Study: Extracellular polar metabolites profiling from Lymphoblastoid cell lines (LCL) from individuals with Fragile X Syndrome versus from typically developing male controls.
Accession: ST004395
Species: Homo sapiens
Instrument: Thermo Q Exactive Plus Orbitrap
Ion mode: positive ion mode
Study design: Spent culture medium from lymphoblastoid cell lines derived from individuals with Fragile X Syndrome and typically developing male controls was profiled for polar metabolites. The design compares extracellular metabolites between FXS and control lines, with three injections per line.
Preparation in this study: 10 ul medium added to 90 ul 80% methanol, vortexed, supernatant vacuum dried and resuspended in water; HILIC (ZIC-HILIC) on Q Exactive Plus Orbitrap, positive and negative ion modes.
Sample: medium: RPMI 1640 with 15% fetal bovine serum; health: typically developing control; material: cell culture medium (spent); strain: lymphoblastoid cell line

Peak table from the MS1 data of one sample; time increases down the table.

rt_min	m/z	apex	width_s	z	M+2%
12.95	174.131	4.1e4	93	-	-
12.95	143.118	4.0e4	51	-	-
12.95	175.162	3.6e4	9	-	-
12.95	165.068	3.5e4	12	-	-
12.98	235.056	8.7e4	35	-	-
12.98	665.281	4.6e4	9	-	-
12.98	471.137	3.9e4	7	-	-
12.98	206.190	3.6e4	14	-	-
12.98	97.065	3.5e4	12	-	-
13.00	393.193	2.9e5	26	-	-
13.00	175.136	2.1e5	20	-	-
13.00	387.210	1.7e5	25	-	-
13.00	73.077	1.1e5	9	-	-
13.00	912.595	1.0e5	9	-	-
13.00	235.098	6.8e4	19	-	-
13.00	87.044	5.9e4	36	-	-
13.00	165.102	4.9e4	25	-	-
13.02	83.061	4.3e5	67	-	-
13.02	179.090	3.7e5	30	-	-
13.02	198.104	1.8e5	30	-	-
13.02	175.194	1.6e5	30	-	-
13.02	567.305	1.1e5	19	-	-
13.02	719.433	1.1e5	17	-	-
13.02	272.065	1.1e5	10	-	-
13.02	141.066	7.7e4	30	-	-
13.02	579.260	7.0e4	14	-	-
13.02	166.064	5.3e4	102	-	-
13.05	175.101	2.1e5	26	-	-
13.05	697.451	9.5e4	12	-	-
13.07	118.086	4.4e5	25	-	-
13.07	131.129	2.0e5	65	-	-
13.07	180.074	1.6e5	26	-	-
13.07	201.135	6.7e4	19	-	-
13.07	170.092	5.1e4	48	-	-
13.07	252.143	4.1e4	10	-	-
13.07	79.022	3.6e4	12	-	-
13.10	98.060	1.6e5	26	-	-
13.10	427.131	8.2e4	30	-	-
13.10	196.091	5.4e4	9	-	-
13.10	114.104	5.3e4	30	-	-
13.10	643.300	4.9e4	12	-	-
13.10	449.155	3.9e4	19	-	-
13.12	114.103	2.5e5	26	-	-
13.12	523.341	2.3e5	17	1	-
13.12	545.325	2.2e5	19	-	-
13.12	213.074	1.6e5	27	-	-
13.12	220.106	1.0e5	20	-	-
13.12	741.413	9.6e4	10	-	-
13.12	601.243	6.0e4	14	-	-
13.12	73.064	5.4e4	10	-	-
13.12	129.139	5.1e4	22	-	-
13.12	74.024	4.2e4	23	-	-
13.12	168.123	4.1e4	16	-	-
13.14	405.149	2.4e5	25	-	-
13.14	406.147	1.6e5	23	-	-
13.14	407.145	1.2e5	25	-	-
13.14	157.145	6.5e4	17	-	-
13.14	158.089	6.0e4	6	-	-
13.14	87.079	5.6e4	23	-	-
13.14	273.062	5.0e4	17	-	-
13.14	396.227	4.6e4	16	-	-
13.14	720.434	4.2e4	9	-	-
13.17	157.108	4.7e5	25	-	-
13.17	175.106	3.8e5	17	-	-
13.17	97.076	3.6e5	112	-	-
13.17	175.094	3.5e5	16	-	-
13.17	175.144	2.1e5	13	-	-
13.17	132.077	1.5e5	7	-	-
13.17	428.129	7.2e4	25	-	-
13.17	368.195	5.9e4	26	-	-
13.17	198.098	4.8e4	23	-	-
13.17	161.128	3.3e4	9	-	-
13.17	102.066	2.8e4	12	-	-
13.19	125.071	4.7e5	43	-	-
13.19	175.131	2.9e5	29	-	-
13.19	175.140	2.0e5	17	-	-
13.19	175.086	1.2e5	23	-	-
13.19	393.181	1.1e5	26	-	-
13.19	175.090	1.1e5	20	-	-
13.19	491.171	9.9e4	22	-	-
13.19	175.151	8.5e4	16	-	-
13.19	220.086	7.9e4	35	-	-
13.19	231.038	7.5e4	32	-	-
13.19	175.076	7.2e4	14	-	-
13.19	241.179	5.8e4	26	-	-
13.19	150.027	3.7e4	14	-	-
13.19	89.073	3.1e4	22	-	-
13.22	175.097	1.9e5	13	-	-
13.22	145.108	1.3e5	109	-	-
13.22	175.154	8.5e4	10	-	-
13.22	471.137	4.8e4	10	-	-
13.24	175.191	1.3e5	26	-	-
13.24	415.175	8.8e4	29	-	-
13.24	531.350	5.8e4	103	-	-
13.24	589.287	4.2e4	10	-	-
13.24	513.153	3.9e4	7	-	-
13.26	238.114	2.3e5	30	-	-
13.26	130.164	5.0e4	51	-	-
13.29	253.020	8.3e4	29	-	-
13.29	295.077	4.1e4	7	-	-
13.29	255.015	2.9e4	16	-	-
13.31	237.080	8.9e4	36	-	-
13.31	339.041	4.8e4	19	-	-
13.31	254.018	4.6e4	12	-	-
13.31	325.047	4.2e4	9	-	-
13.31	130.032	3.8e4	17	-	-
13.31	215.158	2.8e4	16	-	-
13.34	124.041	1.3e5	51	-	-
13.34	130.154	5.8e4	23	-	-
13.34	259.075	5.3e4	23	-	-
13.34	241.031	4.2e4	31	-	-
13.34	191.077	2.9e4	10	-	-
13.34	205.086	2.9e4	13	-	-
13.36	116.126	1.4e5	184	-	-
13.36	241.064	7.9e4	20	-	-
13.39	317.047	4.8e4	15	-	-
13.39	137.107	3.0e4	17	-	-
13.41	100.112	4.4e5	140	-	-
13.41	108.057	3.8e4	45	-	-
13.41	185.165	3.8e4	38	-	-
13.43	200.201	3.4e4	25	-	-
13.43	340.267	3.3e4	20	-	-
13.43	206.067	3.3e4	25	-	-
13.43	107.061	2.5e4	17	-	-
13.46	842.441	4.3e4	13	-	-
13.46	108.081	3.8e4	63	-	-
13.46	313.175	3.5e4	20	-	-
13.46	131.156	2.9e4	19	-	-
13.46	182.190	2.8e4	12	-	-
13.46	131.081	2.3e4	23	-	-
13.48	129.113	5.6e4	45	-	-
13.48	84.056	3.5e4	20	-	-
13.48	150.027	3.5e4	15	-	-
13.48	99.100	3.1e4	50	-	-
13.51	152.100	3.8e4	17	-	-
13.51	148.087	2.6e4	28	-	-
13.51	186.149	2.6e4	9	-	-
13.53	240.142	3.2e4	17	-	-
13.53	178.107	2.6e4	31	-	-
13.53	139.018	2.2e4	19	-	-
13.56	100.040	4.0e4	17	-	-
13.56	184.133	2.6e4	16	-	-
13.56	203.183	2.2e4	32	-	-
13.58	236.164	3.5e4	9	-	-
13.58	126.103	2.6e4	20	-	-
13.60	128.101	4.1e4	48	-	-
13.60	182.081	2.2e4	10	-	-
13.63	211.116	3.6e4	23	-	-
13.63	190.131	3.2e4	15	-	-
13.63	179.126	3.1e4	13	-	-
13.63	120.102	3.0e4	34	-	-
13.63	141.091	2.8e4	12	-	-
13.63	165.102	2.6e4	9	-	-
13.63	191.077	2.5e4	9	-	-
13.65	130.154	5.1e4	19	-	-
13.65	188.092	2.5e4	10	-	-
13.65	181.014	2.5e4	16	-	-
13.68	236.957	5.1e4	88	-	-
13.68	237.954	4.7e4	158	-	-
13.68	144.113	4.6e4	26	-	-
13.68	143.093	3.2e4	15	-	-
13.68	658.236	2.9e4	36	-	-
13.70	188.107	2.3e4	16	-	-
13.73	262.906	4.4e4	79	-	-
13.73	214.099	3.5e4	15	-	-
13.73	130.032	3.3e4	12	-	-
13.77	203.006	8.7e4	139	-	-
13.77	90.055	5.8e4	48	-	-
13.77	110.097	2.9e4	29	-	-
13.77	211.133	2.3e4	22	-	-
13.80	89.073	3.2e4	45	-	-
13.80	186.149	3.1e4	35	-	-
13.82	167.118	3.7e4	34	-	-
13.82	102.055	2.9e4	9	-	-
13.85	236.998	3.1e4	16	-	-
13.85	232.169	2.7e4	12	-	-
13.85	188.129	2.7e4	6	-	-
13.85	186.196	2.1e4	12	-	-
13.85	192.175	2.0e4	19	-	-
13.87	130.154	5.4e4	29	-	-
13.87	242.907	3.3e4	89	-	-
13.87	279.101	2.0e4	7	-	-
13.90	154.109	5.1e4	86	-	-
13.90	108.058	4.9e4	39	-	-
13.90	138.102	4.2e4	47	-	-
13.90	196.064	3.3e4	16	-	-
13.90	131.165	3.1e4	20	-	-
13.90	152.100	2.9e4	48	-	-
13.90	284.888	2.8e4	26	-	-
13.92	139.123	4.4e5	25	-	-
13.92	216.878	3.2e4	38	-	-
13.92	485.288	2.6e4	12	-	-
13.92	190.050	2.1e4	9	-	-
13.94	88.079	5.2e4	18	-	-
13.94	239.128	2.5e4	13	-	-
13.94	182.117	2.1e4	10	-	-
13.97	123.055	3.2e5	34	-	-
13.97	74.098	2.3e5	9	-	-
13.97	214.099	3.0e4	53	-	-
13.97	102.066	2.8e4	22	-	-
13.97	194.154	2.6e4	23	-	-
13.97	121.040	2.5e4	18	-	-
13.97	193.122	2.4e4	12	-	-
13.97	215.157	2.1e4	15	-	-
13.99	74.104	3.8e4	12	-	-
13.99	150.112	3.0e4	16	-	-
13.99	244.902	3.0e4	85	-	-
13.99	199.169	2.3e4	22	-	-
13.99	187.108	2.0e4	16	-	-
14.02	155.106	2.5e4	12	-	-
14.02	179.126	2.5e4	16	-	-
14.04	151.035	3.9e4	53	-	-
14.04	374.903	2.7e4	10	-	-
14.04	761.217	2.3e4	10	-	-
14.07	130.154	5.5e4	32	-	-
14.07	158.081	2.9e4	39	-	-
14.07	75.103	2.9e4	26	-	-
14.07	184.133	2.8e4	51	-	-
14.07	708.510	2.4e4	22	-	-
14.07	139.075	2.2e4	16	-	-
14.09	214.981	3.3e4	12	-	-
14.09	238.952	2.4e4	23	-	-
14.12	124.041	1.2e5	57	-	-
14.12	130.164	6.1e4	88	-	-
14.12	130.032	3.1e4	12	-	-
14.12	206.139	3.0e4	26	-	-
14.14	180.904	3.6e4	32	-	-
14.14	165.102	2.9e4	19	-	-
14.16	178.086	3.0e4	34	-	-
14.16	178.107	2.8e4	15	-	-
14.16	203.052	2.7e4	19	-	-
14.16	188.005	2.4e4	29	-	-
14.16	232.169	2.3e4	15	-	-
14.16	212.913	2.2e4	10	-	-
14.16	107.086	1.8e4	7	-	-
14.19	168.065	2.8e4	19	-	-
14.21	141.091	2.8e4	31	-	-
14.21	373.321	2.8e4	35	-	-
14.21	166.123	2.6e4	38	-	-
14.21	208.133	2.4e4	31	-	-
14.24	188.129	3.5e4	39	-	-
14.24	220.894	2.7e4	25	-	-
14.24	196.064	2.6e4	9	-	-
14.24	256.870	2.3e4	12	-	-
14.26	133.101	3.4e4	50	-	-
14.26	203.183	2.8e4	7	-	-
14.29	125.071	4.3e5	10	-	-
14.29	244.097	7.1e4	34	-	-
14.29	258.938	2.5e4	23	-	-
14.29	212.084	2.2e4	6	-	-
14.31	74.095	1.1e5	15	-	-
14.31	279.101	2.9e4	29	-	-
14.31	170.154	2.6e4	20	-	-
14.31	227.164	2.6e4	23	-	-
14.31	147.055	2.2e4	19	-	-
14.33	169.097	3.6e4	57	-	-
14.33	150.063	2.6e4	32	-	-
14.33	192.102	2.5e4	20	-	-
14.33	188.107	2.2e4	16	-	-
14.36	127.075	2.3e4	16	-	-
14.38	185.165	2.8e4	38	-	-
14.41	130.154	6.6e4	38	-	-
14.41	138.102	3.3e4	10	-	-
14.41	134.060	3.1e4	34	-	-
14.41	235.080	2.7e4	7	-	-
14.41	155.106	2.7e4	38	-	-
14.41	74.118	2.2e4	9	-	-
14.41	158.991	2.0e4	7	-	-
14.43	137.107	3.3e4	92	-	-
14.43	196.154	2.8e4	9	-	-
14.43	181.031	2.3e4	13	-	-
14.46	89.073	3.6e4	67	-	-
14.46	313.175	3.1e4	126	-	-
14.46	132.981	2.1e4	7	-	-
14.46	212.164	1.9e4	12	-	-
14.48	179.091	2.8e4	16	-	-
14.48	199.169	2.8e4	16	-	-
14.48	120.066	2.5e4	18	-	-
14.48	193.122	2.4e4	9	-	-
14.51	74.095	1.2e5	10	-	-
14.51	215.158	2.0e4	18	-	-
14.53	216.878	3.9e4	19	-	-
14.53	158.081	2.9e4	22	-	-
14.53	113.103	2.7e4	42	-	-
14.53	178.107	2.4e4	16	-	-
14.53	203.183	2.1e4	12	-	-
14.55	125.071	4.7e5	16	-	-
14.55	200.164	3.2e4	15	-	-
14.55	169.097	2.9e4	10	-	-
14.55	251.200	2.7e4	9	-	-
14.55	164.128	2.7e4	41	-	-
14.55	194.154	2.7e4	15	-	-
14.55	206.067	2.5e4	16	-	-
14.58	108.058	3.8e4	34	-	-
14.58	185.128	3.0e4	20	-	-
14.58	296.926	2.7e4	47	-	-
14.58	107.086	2.4e4	32	-	-
14.58	131.070	2.1e4	12	-	-
14.60	199.996	3.2e4	31	-	-
14.60	212.084	2.4e4	13	-	-
14.60	121.040	2.3e4	12	-	-
14.63	105.111	4.4e4	20	-	-
14.63	185.117	3.2e4	28	-	-
14.63	241.216	2.6e4	10	-	-
14.63	74.117	2.1e4	6	-	-
14.65	292.908	2.2e4	25	-	-
14.65	134.071	2.2e4	15	-	-
14.65	284.961	2.1e4	10	-	-
14.68	100.112	4.9e5	142	-	-
14.68	97.076	3.2e5	45	-	-
14.68	242.879	3.0e4	20	-	-
14.68	236.149	3.0e4	60	-	-
14.68	519.370	2.4e4	12	-	-
14.68	113.112	2.4e4	13	-	-
14.68	220.169	2.4e4	42	-	-
14.70	83.061	4.4e5	51	1	-
14.70	201.972	6.1e4	123	-	-
14.70	165.102	2.9e4	35	-	-
14.72	194.905	2.4e4	29	-	-
14.75	236.998	2.9e4	13	-	-
14.75	165.050	2.6e4	12	-	-
14.77	141.091	3.1e4	47	-	-
14.77	170.081	3.1e4	83	-	-
14.77	156.918	2.8e4	29	-	-
14.77	280.162	2.7e4	48	-	-
14.80	130.154	6.8e4	44	-	-
14.80	113.103	2.5e4	10	-	-
14.80	123.117	2.4e4	15	-	-
14.80	203.052	2.3e4	18	-	-
14.80	123.092	2.3e4	7	-	-
14.82	196.064	3.3e4	39	-	-
14.82	181.031	2.8e4	80	-	-
14.82	185.128	2.5e4	15	-	-
14.82	232.169	2.5e4	19	-	-
14.82	237.163	2.4e4	23	-	-
14.85	88.079	3.9e4	12	-	-
14.87	105.111	4.1e4	10	-	-
14.87	206.139	3.6e4	75	-	-
14.87	138.102	3.4e4	63	-	-
14.87	322.258	3.3e4	75	-	-
14.87	150.063	2.4e4	58	-	-
14.90	157.108	6.2e4	41	-	-
14.90	200.128	3.1e4	47	-	-
14.90	236.164	2.8e4	23	-	-
14.90	373.321	2.4e4	9	-	-
14.94	74.095	9.1e4	31	-	-
14.94	239.127	3.2e4	76	-	-
14.94	136.062	3.0e4	63	-	-
14.94	164.128	2.5e4	7	-	-
14.97	168.065	3.2e4	51	-	-
14.97	216.878	3.0e4	26	-	-
14.97	173.209	2.7e4	16	-	-
14.99	206.067	2.9e4	16	-	-
14.99	199.169	2.6e4	19	-	-
15.02	190.050	2.9e4	22	-	-
15.02	215.157	2.7e4	23	-	-
15.04	124.041	1.2e5	23	-	-
15.04	114.104	3.1e4	53	-	-
15.04	183.101	2.5e4	53	-	-
15.04	236.149	2.4e4	16	-	-
15.04	194.154	2.4e4	34	-	-
15.07	214.099	3.3e4	10	-	-
15.09	188.107	2.8e4	53	-	-
15.09	134.060	2.0e4	7	-	-
15.11	83.061	4.1e5	18	-	-
15.11	97.065	3.5e4	142	-	-
15.11	155.081	2.7e4	34	-	-
15.14	150.112	3.6e4	92	-	-
15.14	185.117	3.0e4	7	-	-
15.14	279.101	2.8e4	19	-	-
15.14	179.126	2.7e4	38	-	-
15.14	242.879	2.3e4	13	-	-
15.14	198.185	2.3e4	13	-	-
15.14	113.103	2.1e4	10	-	-
15.16	120.102	4.1e4	116	-	-
15.16	297.960	3.4e4	20	-	-
15.16	220.894	2.9e4	39	-	-
15.16	192.174	2.6e4	16	-	-
15.16	115.954	2.5e4	9	-	-
15.16	208.133	2.2e4	19	-	-
15.19	169.097	3.6e4	67	-	-
15.19	129.139	3.4e4	79	-	-
15.21	151.035	3.7e4	31	-	-
15.21	199.169	2.6e4	13	-	-
15.21	188.005	2.4e4	12	-	-
15.21	221.074	2.1e4	13	-	-
15.24	83.061	4.5e5	13	1	-
15.24	74.076	2.3e4	18	-	-
15.26	130.154	6.3e4	57	-	-
15.26	132.077	4.0e4	99	-	-
15.26	102.066	3.1e4	72	-	-
15.26	172.146	2.3e4	18	-	-
15.29	108.058	4.9e4	44	-	-
15.33	165.102	3.4e4	32	-	-
15.33	125.096	2.8e4	22	-	-
15.33	198.124	2.4e4	7	-	-
15.33	134.071	2.4e4	34	-	-
15.33	105.070	2.2e4	19	-	-
15.36	164.128	3.3e4	16	-	-
15.38	131.081	3.5e4	126	-	-
